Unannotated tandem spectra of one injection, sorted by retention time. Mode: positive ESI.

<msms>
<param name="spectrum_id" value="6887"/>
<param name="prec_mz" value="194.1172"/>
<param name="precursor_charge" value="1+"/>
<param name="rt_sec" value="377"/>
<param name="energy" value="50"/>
<mz_values>135.0440 194.1173 58.0653 107.0492 51.0497</mz_values>
<intensity_values>100 44 31 25 9</intensity_values>
</msms>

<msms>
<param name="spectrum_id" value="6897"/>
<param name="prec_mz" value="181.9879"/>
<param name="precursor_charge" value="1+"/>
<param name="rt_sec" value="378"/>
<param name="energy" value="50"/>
<mz_values>96.9714 55.9455 69.0041 63.0215</mz_values>
<intensity_values>100 87 78 71</intensity_values>
</msms>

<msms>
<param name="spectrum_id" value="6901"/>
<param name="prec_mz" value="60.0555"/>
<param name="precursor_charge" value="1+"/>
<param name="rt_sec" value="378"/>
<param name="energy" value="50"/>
<mz_values>60.0555 43.0290 43.0178</mz_values>
<intensity_values>100 15 7</intensity_values>
</msms>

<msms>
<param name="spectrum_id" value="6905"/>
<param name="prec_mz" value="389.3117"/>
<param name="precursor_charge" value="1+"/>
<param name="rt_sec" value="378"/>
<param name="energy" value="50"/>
<mz_values>60.0554 84.5302 92.6675 114.1712 81.3918 50.0157</mz_values>
<intensity_values>100 88 86 85 82 80</intensity_values>
</msms>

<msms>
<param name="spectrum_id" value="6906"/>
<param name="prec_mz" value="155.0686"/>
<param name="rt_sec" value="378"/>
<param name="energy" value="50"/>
<mz_values>63.0174 59.0533 92.9059 95.0662 148.0677</mz_values>
<intensity_values>100 66 50 45 38</intensity_values>
</msms>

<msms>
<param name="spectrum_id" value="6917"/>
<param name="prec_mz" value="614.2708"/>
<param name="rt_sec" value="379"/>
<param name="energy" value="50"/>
<mz_values>614.2739 496.1577 414.1555 555.1708 383.2233 294.1387 86.0945</mz_values>
<intensity_values>100 75 35 34 29 26 25</intensity_values>
</msms>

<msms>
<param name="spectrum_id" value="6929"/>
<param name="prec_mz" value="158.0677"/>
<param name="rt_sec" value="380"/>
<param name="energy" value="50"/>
<mz_values>60.0567 85.0841 111.0585 62.9694 40.0690 138.9581</mz_values>
<intensity_values>100 61 55 51 48 47</intensity_values>
</msms>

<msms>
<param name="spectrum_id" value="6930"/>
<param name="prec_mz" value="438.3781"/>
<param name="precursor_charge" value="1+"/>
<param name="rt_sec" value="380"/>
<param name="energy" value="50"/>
<mz_values>310.0120 89.0588 53.9523 309.7446 148.1407</mz_values>
<intensity_values>100 93 91 88 85</intensity_values>
</msms>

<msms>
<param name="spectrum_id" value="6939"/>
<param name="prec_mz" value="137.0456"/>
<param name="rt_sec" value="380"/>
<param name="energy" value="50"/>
<mz_values>137.0456 102.1378 110.0348 59.9663 74.9152</mz_values>
<intensity_values>100 9 8 8 7</intensity_values>
</msms>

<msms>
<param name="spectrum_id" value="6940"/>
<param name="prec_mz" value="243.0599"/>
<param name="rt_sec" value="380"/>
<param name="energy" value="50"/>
<mz_values>58.0650 59.5583 58.1246 161.5770 121.7796 180.2943 67.6512 135.7491</mz_values>
<intensity_values>100 70 67 67 63 59 57 52</intensity_values>
</msms>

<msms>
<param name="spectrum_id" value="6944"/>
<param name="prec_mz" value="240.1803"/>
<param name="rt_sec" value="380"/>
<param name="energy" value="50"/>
<mz_values>58.0653 68.3004 101.1718 198.4964 220.3384 166.8103 193.8802 193.7610</mz_values>
<intensity_values>100 86 83 82 77 72 71 71</intensity_values>
</msms>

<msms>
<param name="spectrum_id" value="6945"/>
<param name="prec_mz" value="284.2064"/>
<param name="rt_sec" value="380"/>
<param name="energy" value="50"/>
<mz_values>119.3296 52.5590 52.3180 68.7038 226.5212 238.2831 111.1413</mz_values>
<intensity_values>100 91 88 85 84 83 83</intensity_values>
</msms>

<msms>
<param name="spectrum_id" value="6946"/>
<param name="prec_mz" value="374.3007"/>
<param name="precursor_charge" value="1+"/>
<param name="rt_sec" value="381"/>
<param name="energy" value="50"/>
<mz_values>62.9368 65.0933 57.8958 94.8576</mz_values>
<intensity_values>100 84 79 79</intensity_values>
</msms>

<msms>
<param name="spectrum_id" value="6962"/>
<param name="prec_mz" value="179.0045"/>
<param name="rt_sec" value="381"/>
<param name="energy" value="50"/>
<mz_values>179.0048 119.9917 67.8071 122.7056</mz_values>
<intensity_values>100 81 72 59</intensity_values>
</msms>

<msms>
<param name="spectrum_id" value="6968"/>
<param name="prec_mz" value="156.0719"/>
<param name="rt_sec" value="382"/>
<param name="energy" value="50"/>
<mz_values>60.0565 63.0173 109.0634 138.0483 107.0654 156.0716 96.9951 111.0919 86.1203</mz_values>
<intensity_values>100 62 45 33 16 9 8 8 6</intensity_values>
</msms>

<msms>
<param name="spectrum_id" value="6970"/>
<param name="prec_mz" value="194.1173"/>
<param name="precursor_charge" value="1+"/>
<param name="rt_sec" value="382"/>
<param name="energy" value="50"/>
<mz_values>135.0440 194.1176 58.0651 107.0492</mz_values>
<intensity_values>100 72 41 21</intensity_values>
</msms>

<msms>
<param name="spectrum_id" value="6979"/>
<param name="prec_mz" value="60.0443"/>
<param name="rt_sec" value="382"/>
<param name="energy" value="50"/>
<mz_values>60.0443 43.0178 43.0290 42.0338</mz_values>
<intensity_values>100 39 16 2</intensity_values>
</msms>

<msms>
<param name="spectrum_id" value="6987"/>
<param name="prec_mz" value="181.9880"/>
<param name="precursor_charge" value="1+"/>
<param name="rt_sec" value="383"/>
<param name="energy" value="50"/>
<mz_values>96.9722 177.9214 71.1024 155.0901</mz_values>
<intensity_values>100 98 94 81</intensity_values>
</msms>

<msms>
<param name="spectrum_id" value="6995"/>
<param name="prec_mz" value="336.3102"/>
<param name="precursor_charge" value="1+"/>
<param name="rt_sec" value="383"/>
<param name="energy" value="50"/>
<mz_values>320.1547 64.6786 126.0623 61.9642 83.1235</mz_values>
<intensity_values>100 92 92 85 83</intensity_values>
</msms>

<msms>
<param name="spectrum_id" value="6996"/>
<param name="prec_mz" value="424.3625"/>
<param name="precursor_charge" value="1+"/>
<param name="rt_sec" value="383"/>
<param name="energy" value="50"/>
<mz_values>236.2500 82.8849 73.9807 247.7384</mz_values>
<intensity_values>100 98 95 91</intensity_values>
</msms>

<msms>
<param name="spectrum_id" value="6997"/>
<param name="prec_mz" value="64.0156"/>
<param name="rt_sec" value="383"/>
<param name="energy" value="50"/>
<mz_values>42.5674 45.0955 40.1382 42.8926 54.5287 40.3631 40.0710 56.1552 42.9971 50.2203 58.0167 61.5464 46.6669 57.9762 60.9010 41.2645 41.9262 43.6242 50.1363 56.0649 62.0124 52.0387 59.0055</mz_values>
<intensity_values>100 96 94 94 94 93 93 93 92 91 91 88 87 86 85 83 83 82 82 81 79 75 71</intensity_values>
</msms>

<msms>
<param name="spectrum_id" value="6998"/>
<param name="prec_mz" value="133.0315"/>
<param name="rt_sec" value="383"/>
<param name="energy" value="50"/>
<mz_values>87.0999 87.0264 86.0964 133.0317 61.0106</mz_values>
<intensity_values>100 55 44 34 32</intensity_values>
</msms>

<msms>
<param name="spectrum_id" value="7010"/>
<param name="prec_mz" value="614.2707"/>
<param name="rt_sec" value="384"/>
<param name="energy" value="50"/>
<mz_values>496.1594 495.1482 555.1670 554.2649</mz_values>
<intensity_values>100 97 66 54</intensity_values>
</msms>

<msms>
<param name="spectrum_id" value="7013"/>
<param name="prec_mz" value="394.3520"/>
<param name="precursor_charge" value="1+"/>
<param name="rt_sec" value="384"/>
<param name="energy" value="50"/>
<mz_values>89.0593 87.0164 60.9736 221.5019</mz_values>
<intensity_values>100 96 92 89</intensity_values>
</msms>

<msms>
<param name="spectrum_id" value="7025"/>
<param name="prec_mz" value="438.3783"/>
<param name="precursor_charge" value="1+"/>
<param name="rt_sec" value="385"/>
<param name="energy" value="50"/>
<mz_values>89.0594 104.6473 222.3042 110.3368 70.3373 355.4152 352.5219 78.7099 66.0207</mz_values>
<intensity_values>100 90 89 88 87 82 81 81 78</intensity_values>
</msms>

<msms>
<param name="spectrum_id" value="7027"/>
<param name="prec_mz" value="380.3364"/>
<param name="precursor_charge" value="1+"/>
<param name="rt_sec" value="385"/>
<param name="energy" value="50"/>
<mz_values>108.1206 175.8418 342.8825 84.9284 61.9971</mz_values>
<intensity_values>100 100 98 96 94</intensity_values>
</msms>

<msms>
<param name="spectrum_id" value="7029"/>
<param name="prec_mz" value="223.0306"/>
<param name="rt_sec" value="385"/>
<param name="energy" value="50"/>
<mz_values>223.0312 163.0094 89.3589 82.4040 71.6707 162.1839 63.2401</mz_values>
<intensity_values>100 75 58 57 55 51 50</intensity_values>
</msms>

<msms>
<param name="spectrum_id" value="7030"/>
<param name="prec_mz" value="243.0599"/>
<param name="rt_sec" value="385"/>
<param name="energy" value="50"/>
<mz_values>54.0818 169.1254 83.8884 58.0649 89.9418</mz_values>
<intensity_values>100 97 95 88 86</intensity_values>
</msms>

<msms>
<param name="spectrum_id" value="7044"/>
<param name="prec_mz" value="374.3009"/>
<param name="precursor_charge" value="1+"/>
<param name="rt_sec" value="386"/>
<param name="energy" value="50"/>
<mz_values>58.1066 52.3097 238.2921 152.7518</mz_values>
<intensity_values>100 83 78 76</intensity_values>
</msms>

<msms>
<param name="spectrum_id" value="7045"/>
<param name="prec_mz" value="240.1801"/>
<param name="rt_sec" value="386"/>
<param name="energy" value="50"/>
<mz_values>130.0850 116.6911 105.8646 75.2639 72.2458 61.1545 54.2461</mz_values>
<intensity_values>100 100 94 94 94 92 88</intensity_values>
</msms>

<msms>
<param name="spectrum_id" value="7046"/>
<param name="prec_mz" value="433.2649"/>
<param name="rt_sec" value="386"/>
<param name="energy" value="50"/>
<mz_values>173.1278 140.8703 371.2499 135.8692 56.0378</mz_values>
<intensity_values>100 98 93 84 76</intensity_values>
</msms>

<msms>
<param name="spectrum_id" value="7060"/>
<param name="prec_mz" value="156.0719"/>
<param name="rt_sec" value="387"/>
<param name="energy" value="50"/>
<mz_values>60.0566 63.0175 138.0486 107.0648 59.0262</mz_values>
<intensity_values>100 89 41 33 32</intensity_values>
</msms>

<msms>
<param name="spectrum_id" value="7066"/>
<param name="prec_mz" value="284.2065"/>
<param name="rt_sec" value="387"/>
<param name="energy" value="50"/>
<mz_values>55.1429 98.0405 130.2134 234.4720 65.9789</mz_values>
<intensity_values>100 97 93 91 89</intensity_values>
</msms>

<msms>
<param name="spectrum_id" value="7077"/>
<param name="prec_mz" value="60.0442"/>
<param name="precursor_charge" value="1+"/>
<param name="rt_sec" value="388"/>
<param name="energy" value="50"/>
<mz_values>60.0443 43.0178 42.0337</mz_values>
<intensity_values>100 38 2</intensity_values>
</msms>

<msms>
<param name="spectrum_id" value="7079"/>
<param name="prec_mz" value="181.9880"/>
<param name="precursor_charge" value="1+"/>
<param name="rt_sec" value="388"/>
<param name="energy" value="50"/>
<mz_values>55.9450 73.0131 93.6668 51.1787 67.3773 167.7109</mz_values>
<intensity_values>100 92 86 85 84 82</intensity_values>
</msms>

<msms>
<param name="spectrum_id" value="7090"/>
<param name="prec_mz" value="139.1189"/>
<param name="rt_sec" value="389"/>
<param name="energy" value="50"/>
<mz_values>92.1100 98.0969 121.0404 70.0652 64.0610 74.0868 41.0477</mz_values>
<intensity_values>100 31 21 19 17 15 13</intensity_values>
</msms>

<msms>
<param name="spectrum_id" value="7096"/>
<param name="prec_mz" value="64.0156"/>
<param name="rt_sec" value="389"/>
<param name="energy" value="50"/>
<mz_values>51.6542 54.1833 55.5799</mz_values>
<intensity_values>100 95 91</intensity_values>
</msms>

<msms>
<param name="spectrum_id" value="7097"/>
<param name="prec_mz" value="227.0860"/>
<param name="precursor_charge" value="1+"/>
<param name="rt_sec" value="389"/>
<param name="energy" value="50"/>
<mz_values>101.4938 220.7541 78.6973</mz_values>
<intensity_values>100 96 95</intensity_values>
</msms>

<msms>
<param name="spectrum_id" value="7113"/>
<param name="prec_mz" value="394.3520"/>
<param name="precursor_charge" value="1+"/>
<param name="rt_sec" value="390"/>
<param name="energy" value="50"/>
<mz_values>89.0596 71.8975 64.0529 106.9849</mz_values>
<intensity_values>100 91 88 79</intensity_values>
</msms>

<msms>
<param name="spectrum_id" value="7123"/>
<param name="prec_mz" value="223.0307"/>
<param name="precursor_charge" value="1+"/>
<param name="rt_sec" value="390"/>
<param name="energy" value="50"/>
<mz_values>163.0099 223.0320 166.3349 102.2179 152.6208</mz_values>
<intensity_values>100 59 41 39 36</intensity_values>
</msms>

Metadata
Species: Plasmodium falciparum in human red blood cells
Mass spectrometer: Thermo Orbitrap Exploris 240
Run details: strain: PfD7-GFP; health: infected; material: red blood cells; treatment: vehicle (DMSO); time: 8 h; chromatography: HILIC; Atlantis Premier BEH Z-HILIC (100 x 2.1mm, 1.7um)
Title: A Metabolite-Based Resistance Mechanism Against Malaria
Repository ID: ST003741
